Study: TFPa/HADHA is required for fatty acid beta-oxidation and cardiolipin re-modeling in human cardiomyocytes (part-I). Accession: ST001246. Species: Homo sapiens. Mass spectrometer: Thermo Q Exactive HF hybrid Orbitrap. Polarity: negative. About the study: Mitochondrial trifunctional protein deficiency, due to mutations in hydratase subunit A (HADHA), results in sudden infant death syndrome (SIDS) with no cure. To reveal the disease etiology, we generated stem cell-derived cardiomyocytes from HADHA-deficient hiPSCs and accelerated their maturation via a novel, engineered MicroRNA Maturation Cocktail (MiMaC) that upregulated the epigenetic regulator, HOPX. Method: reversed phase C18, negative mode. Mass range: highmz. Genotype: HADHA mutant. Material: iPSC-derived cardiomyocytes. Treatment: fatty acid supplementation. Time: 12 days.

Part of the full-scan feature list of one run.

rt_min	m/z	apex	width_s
3.77	1265.160	2.3e4	3
3.77	1252.152	2.3e4	3
3.77	1606.438	2.3e4	3
3.77	1285.653	2.2e4	3
3.77	1653.418	2.2e4	3
3.77	1648.431	2.2e4	3
3.77	1234.164	3.7e4	3
3.77	1623.929	3.6e4	3
3.77	1547.951	3.2e4	1
3.77	1655.425	2.9e4	3
3.77	1610.429	2.8e4	3
3.77	1605.926	2.7e4	2
3.77	1685.909	2.3e4	3
3.77	1597.925	2.2e4	2
3.78	1615.943	5.9e4	3
3.78	1253.634	4.5e4	3
3.78	1840.500	3.8e4	3
3.78	1353.666	3.5e4	4
3.78	1594.941	3.5e4	3
3.78	1627.445	3.3e4	3
3.78	1245.696	3.0e4	2
3.78	1257.179	2.6e4	3
3.78	1668.069	2.6e4	1
3.78	1577.438	2.6e4	1
3.78	1619.424	2.2e4	3
3.78	1923.223	4.3e4	2
3.78	1278.674	4.2e4	4
3.78	1267.620	3.0e4	4
3.78	1608.436	2.4e4	2
3.78	1608.934	2.1e4	1
3.78	1676.918	2.0e4	1
3.78	1294.652	5.2e4	4
3.78	1586.465	3.6e4	3
3.78	1998.246	3.3e4	3
3.78	1944.197	3.3e4	3
3.78	1578.434	3.3e4	1
3.78	1319.685	2.9e4	4
3.78	1637.919	2.4e4	3
3.78	1656.919	2.3e4	1
3.78	1359.669	2.3e4	1
